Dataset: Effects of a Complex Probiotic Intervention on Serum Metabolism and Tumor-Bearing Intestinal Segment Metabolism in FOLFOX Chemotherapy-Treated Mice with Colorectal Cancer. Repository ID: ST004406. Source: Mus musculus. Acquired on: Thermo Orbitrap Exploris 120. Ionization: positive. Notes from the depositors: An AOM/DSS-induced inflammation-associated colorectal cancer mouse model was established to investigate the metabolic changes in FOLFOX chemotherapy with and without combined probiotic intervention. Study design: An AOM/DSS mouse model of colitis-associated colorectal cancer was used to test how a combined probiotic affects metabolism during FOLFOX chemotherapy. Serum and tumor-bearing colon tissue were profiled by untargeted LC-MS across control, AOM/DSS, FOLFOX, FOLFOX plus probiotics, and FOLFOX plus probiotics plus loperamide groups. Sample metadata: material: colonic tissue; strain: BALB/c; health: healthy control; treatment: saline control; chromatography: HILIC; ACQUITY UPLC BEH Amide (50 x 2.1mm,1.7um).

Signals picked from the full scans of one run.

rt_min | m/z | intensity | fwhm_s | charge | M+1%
2.78 | 461.254 | 2.5e5 | 3 | - | -
2.80 | 127.021 | 1.7e6 | 4 | - | -
2.80 | 148.004 | 1.4e6 | 9 | - | -
2.80 | 884.622 | 1.2e6 | 3 | 1 | 75
2.80 | 1080.658 | 8.5e5 | 3 | 2 | 68
2.80 | 768.622 | 7.1e5 | 3 | 1 | 67
2.80 | 228.109 | 6.8e5 | 4 | - | -
2.80 | 885.124 | 6.4e5 | 3 | 2 | 142
2.80 | 822.616 | 6.3e5 | 3 | 2 | 154
2.80 | 699.574 | 6.2e5 | 5 | 2 | 53
2.80 | 163.978 | 6.0e5 | 9 | - | -
2.80 | 630.073 | 6.0e5 | 3 | - | -
2.80 | 1009.637 | 5.9e5 | 3 | 1 | 90
2.80 | 242.079 | 5.6e5 | 3 | - | -
2.80 | 893.637 | 5.3e5 | 3 | 1 | 90
2.80 | 705.615 | 5.0e5 | 3 | - | -
2.80 | 1018.651 | 4.8e5 | 3 | 1 | 84
2.80 | 505.057 | 4.7e5 | 3 | - | -
2.80 | 707.562 | 4.5e5 | 5 | 1 | 63
2.80 | 637.066 | 4.4e5 | 5 | 2 | 50
2.80 | 762.081 | 4.0e5 | 5 | - | -
2.80 | 947.631 | 3.9e5 | 3 | 2 | 154
2.80 | 763.078 | 3.8e5 | 5 | - | -
2.80 | 638.064 | 3.8e5 | 5 | 1 | 27
2.80 | 1144.664 | 3.8e5 | 3 | 2 | 202
2.80 | 813.602 | 3.4e5 | 3 | 2 | 91
2.80 | 83.455 | 3.3e5 | 3 | - | -
2.80 | 825.586 | 3.2e5 | 4 | 1 | 51
2.80 | 332.517 | 3.1e5 | 6 | - | -
2.80 | 824.586 | 3.1e5 | 5 | - | -
2.80 | 1011.137 | 3.1e5 | 3 | - | -
2.80 | 770.068 | 2.9e5 | 5 | 1 | 72
2.80 | 90.091 | 2.7e5 | 23 | - | -
2.81 | 143.048 | 3.9e6 | 4 | - | -
2.81 | 1018.151 | 3.3e6 | 3 | 1 | 43
2.81 | 246.145 | 2.6e6 | 3 | - | -
2.81 | 768.121 | 2.4e6 | 3 | 1 | 49
2.81 | 893.136 | 2.3e6 | 3 | 1 | 54
2.81 | 697.101 | 1.9e6 | 3 | 2 | 50
2.81 | 187.036 | 1.8e6 | 4 | - | -
2.81 | 830.628 | 1.6e6 | 3 | 2 | 54
2.81 | 1143.165 | 1.5e6 | 3 | 1 | 65
2.81 | 822.115 | 1.3e6 | 3 | 1 | 75
2.81 | 108.011 | 1.3e6 | 4 | - | -
2.81 | 955.643 | 1.1e6 | 3 | 2 | 60
2.81 | 947.129 | 7.5e5 | 3 | 1 | 80
2.81 | 562.080 | 7.1e5 | 4 | - | -
2.81 | 127.019 | 6.7e5 | 4 | - | -
2.81 | 393.078 | 6.6e5 | 3 | - | -
2.81 | 643.107 | 6.2e5 | 3 | - | -
2.81 | 688.587 | 5.3e5 | 3 | 1 | 59
2.81 | 687.095 | 4.4e5 | 4 | - | -
2.81 | 113.000 | 4.3e5 | 4 | - | -
2.81 | 388.535 | 3.8e5 | 6 | 2 | 62
2.81 | 437.066 | 3.5e5 | 3 | - | -
2.81 | 812.109 | 3.1e5 | 3 | - | -
2.81 | 300.191 | 2.8e5 | 3 | - | -
2.82 | 168.044 | 1.4e6 | 3 | - | -
2.82 | 207.080 | 8.8e5 | 3 | - | -
2.82 | 278.117 | 7.6e5 | 3 | - | -
2.82 | 242.150 | 7.1e5 | 4 | - | -
2.82 | 322.106 | 6.3e5 | 3 | - | -
2.82 | 175.053 | 6.1e5 | 3 | - | -
2.82 | 243.134 | 5.8e5 | 4 | - | -
2.82 | 312.051 | 5.1e5 | 4 | - | -
2.82 | 457.532 | 4.6e5 | 6 | 2 | 30
2.82 | 520.039 | 4.2e5 | 6 | 1 | 41
2.82 | 148.060 | 3.9e5 | 5 | - | -
2.82 | 190.082 | 2.7e5 | 4 | - | -
2.83 | 274.165 | 2.3e6 | 3 | 1 | 14
2.83 | 269.113 | 5.4e5 | 3 | - | -
2.83 | 582.546 | 5.2e5 | 5 | - | -
2.83 | 512.051 | 3.4e5 | 5 | - | -
2.83 | 645.054 | 3.4e5 | 5 | 1 | 60
2.83 | 395.525 | 3.1e5 | 6 | - | -
2.83 | 887.094 | 2.8e5 | 5 | - | -
2.83 | 152.070 | 2.6e5 | 11 | - | -
2.84 | 387.036 | 3.1e6 | 7 | 2 | 34
2.84 | 112.087 | 2.0e6 | 13 | 1 | 7
2.84 | 413.997 | 1.7e6 | 9 | 1 | 12
2.84 | 398.203 | 1.5e6 | 3 | - | -
2.84 | 395.024 | 1.4e6 | 7 | - | -
2.84 | 388.034 | 1.3e6 | 7 | - | -
2.84 | 127.123 | 1.3e6 | 10 | 1 | 9
2.84 | 84.081 | 5.6e5 | 15 | - | -
2.84 | 207.028 | 3.5e5 | 10 | - | -
2.84 | 575.058 | 3.2e5 | 5 | - | -
2.84 | 898.083 | 2.7e5 | 5 | 1 | 64
2.84 | 185.139 | 2.5e5 | 3 | - | -
2.84 | 1023.101 | 2.2e5 | 7 | - | -
2.85 | 158.165 | 3.4e6 | 14 | 1 | 8
2.85 | 70.065 | 2.2e6 | 10 | - | -
2.85 | 146.165 | 2.1e6 | 8 | 1 | 9
2.85 | 314.136 | 2.0e6 | 3 | - | -
2.85 | 773.076 | 1.7e6 | 8 | 1 | 24
2.85 | 398.020 | 1.6e6 | 9 | 1 | 22
2.85 | 230.044 | 1.3e6 | 11 | 1 | 14
2.85 | 276.101 | 1.3e6 | 3 | - | -
2.85 | 148.097 | 1.2e6 | 4 | - | -
2.85 | 189.018 | 1.2e6 | 7 | 1 | 11
2.85 | 314.032 | 1.1e6 | 9 | 1 | 18
2.85 | 330.010 | 1.0e6 | 9 | - | -
2.85 | 648.057 | 9.5e5 | 7 | 1 | 33
2.85 | 539.021 | 8.5e5 | 9 | - | -
2.85 | 273.006 | 5.7e5 | 6 | - | -
2.85 | 325.162 | 5.3e5 | 3 | - | -
2.85 | 868.174 | 5.1e5 | 3 | - | -
2.85 | 396.023 | 4.6e5 | 7 | - | -
2.85 | 664.031 | 4.5e5 | 5 | 1 | 27
2.85 | 789.048 | 4.4e5 | 7 | - | -
2.85 | 202.107 | 3.4e5 | 3 | - | -
2.85 | 585.550 | 2.6e5 | 4 | - | -
2.85 | 711.563 | 2.5e5 | 3 | - | -
2.85 | 710.564 | 2.4e5 | 4 | - | -
2.85 | 656.043 | 2.3e5 | 3 | - | -
2.85 | 593.535 | 2.2e5 | 3 | - | -
2.86 | 493.130 | 3.6e6 | 3 | 1 | 13
2.86 | 243.101 | 2.7e6 | 3 | - | -
2.86 | 398.033 | 1.7e6 | 9 | - | -
2.86 | 523.048 | 1.5e6 | 9 | 1 | 10
2.86 | 618.145 | 1.3e6 | 3 | 1 | 21
2.86 | 114.066 | 1.1e6 | 21 | - | -
2.86 | 743.159 | 1.0e6 | 3 | - | -
2.86 | 143.118 | 8.9e5 | 3 | - | -
2.86 | 120.048 | 8.2e5 | 6 | - | -
2.86 | 377.182 | 7.9e5 | 3 | - | -
2.86 | 147.113 | 5.2e5 | 8 | - | -
2.86 | 119.084 | 3.8e5 | 3 | - | -
2.86 | 718.552 | 3.0e5 | 3 | 1 | 71
2.86 | 383.068 | 2.9e5 | 3 | - | -
2.86 | 745.156 | 2.5e5 | 3 | - | -
2.86 | 234.027 | 2.4e5 | 3 | - | -
2.87 | 269.161 | 4.1e6 | 4 | 1 | 15
2.87 | 204.995 | 1.6e6 | 7 | - | -
2.87 | 246.022 | 1.1e6 | 7 | - | -
2.87 | 265.070 | 1.1e6 | 4 | 1 | 14
2.87 | 288.983 | 7.1e5 | 6 | - | -
2.87 | 184.045 | 6.6e5 | 9 | - | -
2.87 | 219.097 | 5.7e5 | 3 | - | -
2.87 | 200.077 | 4.8e5 | 3 | - | -
2.87 | 390.085 | 4.4e5 | 3 | - | -
2.87 | 290.135 | 3.8e5 | 3 | - | -
2.87 | 241.103 | 3.7e5 | 3 | - | -
2.87 | 371.265 | 3.5e5 | 6 | 1 | 28
2.87 | 274.274 | 3.4e5 | 7 | - | -
2.87 | 168.065 | 2.8e5 | 5 | - | -
2.87 | 274.092 | 2.8e5 | 5 | - | -
2.87 | 222.059 | 2.7e5 | 5 | - | -
2.87 | 640.114 | 2.6e5 | 3 | - | -
2.87 | 176.164 | 2.3e5 | 3 | - | -
2.88 | 83.060 | 1.2e6 | 14 | - | -
2.88 | 278.117 | 1.0e6 | 3 | - | -
2.88 | 352.124 | 9.5e5 | 4 | - | -
2.88 | 122.106 | 9.5e5 | 6 | - | -
2.88 | 371.229 | 9.0e5 | 3 | 1 | 21
2.88 | 120.110 | 7.6e5 | 3 | - | -
2.88 | 334.113 | 4.5e5 | 3 | - | -
2.88 | 310.965 | 3.8e5 | 5 | - | -
2.88 | 102.037 | 3.2e5 | 8 | - | -
2.88 | 233.113 | 3.1e5 | 3 | - | -
2.88 | 200.176 | 2.9e5 | 7 | - | -
2.88 | 435.977 | 2.8e5 | 4 | - | -
2.88 | 294.988 | 2.6e5 | 5 | - | -
2.88 | 420.000 | 2.5e5 | 5 | - | -
2.88 | 374.105 | 2.2e5 | 4 | - | -
2.90 | 557.125 | 9.0e5 | 3 | - | -
2.90 | 223.031 | 6.7e5 | 3 | - | -
2.90 | 420.018 | 3.7e5 | 4 | - | -
2.91 | 119.118 | 4.0e6 | 6 | - | -
2.91 | 165.054 | 3.2e6 | 3 | - | -
2.91 | 160.097 | 2.0e6 | 3 | - | -
2.91 | 162.112 | 1.4e6 | 3 | - | -
2.91 | 136.076 | 1.4e6 | 3 | - | -
2.91 | 329.065 | 9.6e5 | 3 | - | -
2.91 | 147.044 | 9.3e5 | 3 | - | -
2.91 | 232.154 | 8.2e5 | 3 | - | -
2.91 | 106.086 | 7.8e5 | 4 | - | -
2.91 | 264.072 | 7.3e5 | 3 | - | -
2.91 | 274.187 | 6.8e5 | 7 | - | -
2.91 | 164.109 | 6.8e5 | 6 | - | -
2.91 | 345.043 | 6.2e5 | 3 | - | -
2.91 | 307.096 | 5.9e5 | 3 | - | -
2.91 | 454.080 | 5.7e5 | 3 | - | -
2.91 | 316.187 | 5.5e5 | 4 | - | -
2.91 | 123.044 | 5.2e5 | 3 | - | -
2.91 | 310.140 | 3.6e5 | 3 | - | -
2.92 | 124.024 | 1.7e6 | 9 | - | -
2.92 | 141.066 | 1.1e6 | 3 | - | -
2.92 | 169.986 | 9.8e5 | 6 | - | -
2.92 | 101.107 | 8.9e5 | 9 | - | -
2.92 | 200.023 | 7.0e5 | 9 | - | -
2.92 | 299.070 | 6.8e5 | 3 | - | -
2.92 | 419.107 | 6.6e5 | 3 | - | -
2.92 | 188.128 | 6.3e5 | 5 | - | -
2.92 | 185.960 | 5.6e5 | 7 | - | -
2.92 | 299.119 | 4.7e5 | 3 | - | -
2.92 | 97.076 | 4.4e5 | 14 | - | -
2.92 | 188.074 | 4.0e5 | 3 | - | -
2.92 | 184.003 | 3.8e5 | 5 | - | -
2.92 | 174.112 | 3.0e5 | 3 | - | -
2.92 | 225.207 | 2.5e5 | 13 | - | -
2.92 | 425.251 | 2.3e5 | 3 | - | -
2.93 | 105.110 | 2.8e6 | 3 | - | -
2.93 | 276.180 | 2.8e6 | 3 | - | -
2.93 | 188.176 | 1.9e6 | 17 | - | -
2.93 | 309.138 | 1.0e6 | 4 | - | -
2.93 | 129.113 | 5.7e5 | 11 | - | -
2.93 | 168.025 | 2.5e5 | 4 | - | -
2.94 | 274.049 | 1.4e6 | 5 | - | -
2.94 | 158.012 | 6.8e5 | 10 | - | -
2.94 | 161.128 | 5.5e5 | 4 | - | -
2.95 | 226.105 | 3.5e6 | 3 | - | -
2.95 | 198.061 | 2.3e6 | 3 | - | -
2.95 | 214.039 | 2.1e6 | 3 | - | -
2.95 | 85.028 | 1.7e6 | 3 | - | -
2.95 | 239.087 | 1.6e6 | 3 | - | -
2.95 | 246.145 | 1.3e6 | 3 | - | -
2.95 | 329.032 | 1.1e6 | 4 | - | -
2.95 | 296.124 | 7.5e5 | 3 | - | -
2.95 | 90.055 | 5.4e5 | 17 | - | -
2.95 | 360.249 | 5.2e5 | 4 | - | -
2.95 | 343.197 | 4.7e5 | 3 | - | -
2.95 | 284.100 | 4.7e5 | 3 | - | -
2.95 | 342.238 | 3.8e5 | 3 | - | -
2.96 | 85.030 | 2.8e6 | 3 | - | -
2.96 | 145.049 | 2.6e6 | 3 | - | -
2.96 | 144.102 | 1.3e6 | 5 | - | -
2.96 | 237.181 | 1.1e6 | 9 | - | -
2.96 | 85.028 | 1.1e6 | 3 | - | -
2.96 | 307.223 | 1.1e6 | 3 | - | -
2.96 | 255.065 | 9.9e5 | 3 | - | -
2.96 | 134.117 | 8.0e5 | 5 | - | -
2.96 | 286.114 | 7.0e5 | 3 | - | -
2.96 | 347.193 | 4.5e5 | 4 | - | -
2.97 | 323.039 | 1.9e6 | 3 | - | -
2.97 | 171.149 | 6.5e5 | 21 | - | -
2.97 | 206.077 | 2.8e5 | 3 | - | -
2.98 | 160.901 | 2.4e6 | 3 | - | -
2.98 | 201.934 | 8.0e5 | 7 | - | -
3.00 | 119.118 | 3.9e6 | 3 | - | -
3.00 | 278.952 | 3.0e6 | 3 | 1 | 16
3.00 | 289.959 | 1.9e6 | 3 | - | -
3.00 | 183.005 | 1.8e6 | 3 | - | -
3.00 | 193.980 | 1.6e6 | 3 | - | -
3.00 | 427.871 | 7.2e5 | 3 | - | -
3.00 | 142.045 | 3.0e5 | 5 | - | -
3.00 | 189.967 | 2.4e5 | 7 | - | -
3.01 | 140.047 | 4.0e6 | 7 | - | -
3.01 | 316.920 | 3.2e6 | 5 | 1 | 9
3.01 | 387.936 | 2.7e6 | 3 | - | -
3.01 | 376.929 | 2.4e6 | 7 | 1 | 20
3.01 | 218.943 | 2.1e6 | 7 | - | -
3.01 | 485.913 | 1.3e6 | 3 | - | -
3.01 | 392.906 | 1.3e6 | 6 | - | -
3.01 | 438.033 | 1.3e6 | 3 | - | -
3.01 | 583.891 | 1.0e6 | 3 | - | -
3.01 | 536.010 | 9.3e5 | 2 | - | -
3.01 | 139.915 | 8.7e5 | 17 | - | -
3.01 | 193.998 | 8.4e5 | 4 | - | -
3.01 | 342.054 | 5.4e5 | 3 | - | -
3.01 | 274.910 | 5.4e5 | 7 | - | -
3.01 | 356.855 | 4.5e5 | 5 | - | -
3.01 | 176.862 | 3.8e5 | 7 | - | -
3.01 | 257.993 | 2.9e5 | 5 | - | -
3.01 | 193.961 | 2.7e5 | 5 | - | -
3.01 | 375.803 | 2.6e5 | 6 | - | -
3.01 | 220.941 | 2.5e5 | 7 | - | -
3.02 | 414.897 | 2.0e6 | 4 | - | -
3.02 | 964.665 | 1.5e6 | 4 | - | -
3.02 | 512.874 | 1.3e6 | 4 | - | -
3.02 | 474.906 | 1.1e6 | 5 | 1 | 21
3.02 | 220.901 | 1.1e6 | 5 | - | -
3.02 | 166.951 | 1.1e6 | 5 | - | -
3.02 | 122.924 | 9.2e5 | 5 | - | -
3.02 | 728.761 | 8.1e5 | 5 | - | -
3.02 | 572.883 | 7.0e5 | 5 | - | -
3.02 | 294.879 | 5.7e5 | 5 | - | -
3.02 | 610.719 | 5.6e5 | 5 | - | -
3.02 | 490.883 | 5.5e5 | 6 | - | -
3.02 | 335.868 | 4.7e5 | 4 | - | -
3.02 | 650.787 | 4.2e5 | 4 | - | -
3.02 | 935.647 | 3.9e5 | 3 | - | -
3.02 | 574.881 | 3.7e5 | 4 | - | -
3.02 | 769.697 | 3.6e5 | 4 | - | -
3.02 | 637.739 | 3.4e5 | 3 | - | -
3.02 | 614.811 | 3.2e5 | 5 | - | -
3.02 | 308.850 | 3.2e5 | 3 | - | -
3.02 | 473.784 | 3.2e5 | 5 | - | -
3.02 | 516.832 | 3.1e5 | 3 | - | -
3.02 | 712.790 | 2.8e5 | 4 | - | -
3.02 | 381.159 | 2.8e5 | 5 | - | -
3.03 | 434.867 | 4.0e6 | 3 | 1 | 9
3.03 | 920.756 | 3.7e6 | 3 | - | -
3.03 | 530.826 | 3.7e6 | 4 | 1 | 19
3.03 | 584.814 | 3.4e6 | 4 | 1 | 13
3.03 | 960.691 | 3.3e6 | 3 | 1 | 44
3.03 | 922.755 | 2.9e6 | 3 | - | -
3.03 | 192.906 | 2.8e6 | 5 | - | -
3.03 | 238.913 | 2.7e6 | 5 | - | -
3.03 | 318.878 | 2.3e6 | 4 | - | -
3.03 | 728.799 | 2.1e6 | 3 | - | -
3.03 | 814.723 | 1.9e6 | 3 | 1 | 68
3.03 | 1060.658 | 1.9e6 | 3 | - | -
3.03 | 826.778 | 1.7e6 | 3 | - | -
3.03 | 865.707 | 1.7e6 | 3 | - | -
3.03 | 716.746 | 1.5e6 | 3 | - | -
3.03 | 1058.668 | 1.4e6 | 3 | - | -
3.03 | 388.860 | 1.4e6 | 4 | - | -
3.03 | 717.743 | 1.3e6 | 3 | - | -
3.03 | 376.825 | 1.2e6 | 4 | - | -
3.03 | 474.803 | 1.2e6 | 4 | - | -
3.03 | 736.713 | 1.2e6 | 3 | - | -
3.03 | 884.675 | 1.2e6 | 3 | 1 | 58
3.03 | 737.707 | 1.1e6 | 3 | - | -
3.03 | 813.726 | 1.1e6 | 3 | - | -
3.03 | 883.679 | 1.1e6 | 3 | - | -
3.03 | 834.688 | 1.0e6 | 3 | - | -
3.03 | 1018.733 | 1.0e6 | 3 | - | -
3.03 | 785.701 | 1.0e6 | 3 | 1 | 70
3.03 | 835.683 | 9.8e5 | 3 | - | -
3.03 | 715.748 | 9.7e5 | 3 | - | -
3.03 | 514.833 | 9.2e5 | 3 | - | -
3.03 | 610.851 | 9.0e5 | 4 | - | -
3.03 | 624.750 | 8.8e5 | 5 | - | -
3.03 | 804.672 | 8.8e5 | 3 | - | -
3.03 | 432.852 | 8.6e5 | 4 | - | -
3.03 | 933.662 | 7.4e5 | 3 | - | -
3.03 | 80.534 | 7.3e5 | 3 | - | -
3.03 | 320.876 | 7.0e5 | 4 | - | -
3.03 | 237.892 | 6.8e5 | 5 | - | -
3.03 | 416.855 | 6.8e5 | 3 | - | -
3.03 | 1064.628 | 6.7e5 | 3 | - | -
3.03 | 612.809 | 6.6e5 | 3 | - | -
3.03 | 194.905 | 6.4e5 | 5 | - | -
3.03 | 787.687 | 6.4e5 | 3 | - | -
3.03 | 687.723 | 6.4e5 | 3 | - | -
3.03 | 572.783 | 6.2e5 | 3 | - | -
3.03 | 686.728 | 5.8e5 | 3 | - | -
3.03 | 1002.617 | 5.7e5 | 3 | 1 | 62
3.03 | 74.085 | 5.4e5 | 3 | - | -
3.03 | 983.643 | 5.4e5 | 3 | 1 | 81
3.03 | 390.858 | 5.4e5 | 5 | - | -
3.03 | 416.895 | 5.4e5 | 4 | - | -
3.03 | 981.654 | 5.3e5 | 3 | - | -
3.03 | 490.833 | 5.2e5 | 4 | - | -
3.03 | 865.206 | 5.1e5 | 3 | - | -
3.03 | 722.727 | 5.1e5 | 3 | - | -
3.03 | 708.828 | 5.1e5 | 3 | - | -
3.03 | 112.896 | 4.9e5 | 6 | - | -
3.03 | 748.764 | 4.7e5 | 3 | - | -
3.03 | 738.699 | 4.6e5 | 3 | - | -
3.03 | 588.811 | 4.4e5 | 3 | - | -
3.03 | 362.904 | 4.4e5 | 3 | - | -
3.03 | 433.845 | 4.3e5 | 4 | - | -
3.03 | 710.791 | 4.2e5 | 4 | - | -
3.03 | 514.872 | 4.1e5 | 3 | - | -
3.03 | 855.657 | 4.0e5 | 3 | - | -
3.03 | 854.657 | 4.0e5 | 3 | - | -
3.03 | 670.859 | 3.9e5 | 3 | - | -
3.03 | 756.680 | 3.9e5 | 3 | - | -
3.03 | 84.971 | 3.7e5 | 3 | - | -
3.03 | 916.667 | 3.5e5 | 3 | - | -
3.03 | 334.865 | 2.9e5 | 5 | - | -
3.03 | 222.900 | 2.8e5 | 4 | - | -
3.03 | 588.860 | 2.8e5 | 4 | - | -
3.03 | 138.931 | 2.7e5 | 4 | - | -
3.03 | 492.882 | 2.4e5 | 5 | - | -
3.03 | 70.088 | 2.2e5 | 3 | - | -
3.04 | 668.737 | 2.0e6 | 5 | 1 | 24
3.04 | 334.873 | 1.2e6 | 5 | - | -
3.04 | 140.936 | 1.1e6 | 5 | - | -
3.04 | 806.655 | 7.6e5 | 5 | - | -
3.04 | 534.805 | 7.4e5 | 5 | - | -
3.04 | 280.865 | 6.5e5 | 3 | - | -
3.04 | 378.842 | 6.5e5 | 3 | - | -
3.04 | 706.695 | 6.1e5 | 4 | - | -
3.04 | 837.665 | 5.7e5 | 3 | - | -
3.04 | 212.068 | 4.0e5 | 3 | - | -
3.04 | 985.134 | 3.0e5 | 3 | - | -
3.04 | 334.918 | 2.8e5 | 5 | - | -
3.04 | 638.732 | 2.6e5 | 3 | - | -
3.05 | 338.076 | 3.6e6 | 3 | - | -
3.05 | 472.785 | 3.0e6 | 5 | - | -
3.05 | 428.796 | 2.4e6 | 6 | - | -
3.05 | 630.782 | 2.2e6 | 5 | 1 | 20
3.05 | 532.805 | 1.4e6 | 5 | - | -
3.05 | 632.762 | 1.4e6 | 5 | - | -
3.05 | 608.718 | 1.1e6 | 5 | - | -
3.05 | 570.760 | 1.0e6 | 5 | - | -
3.05 | 474.784 | 1.0e6 | 5 | - | -
3.05 | 182.888 | 8.2e5 | 3 | - | -
3.05 | 526.772 | 8.1e5 | 5 | - | -
3.05 | 380.840 | 4.9e5 | 3 | - | -
3.05 | 276.850 | 4.8e5 | 6 | - | -
3.05 | 968.626 | 3.8e5 | 4 | - | -
3.05 | 184.885 | 3.7e5 | 3 | - | -
3.05 | 672.721 | 3.4e5 | 4 | - | -
3.05 | 432.792 | 3.3e5 | 5 | - | -
3.05 | 572.763 | 3.3e5 | 5 | - | -
3.05 | 208.013 | 3.0e5 | 5 | - | -
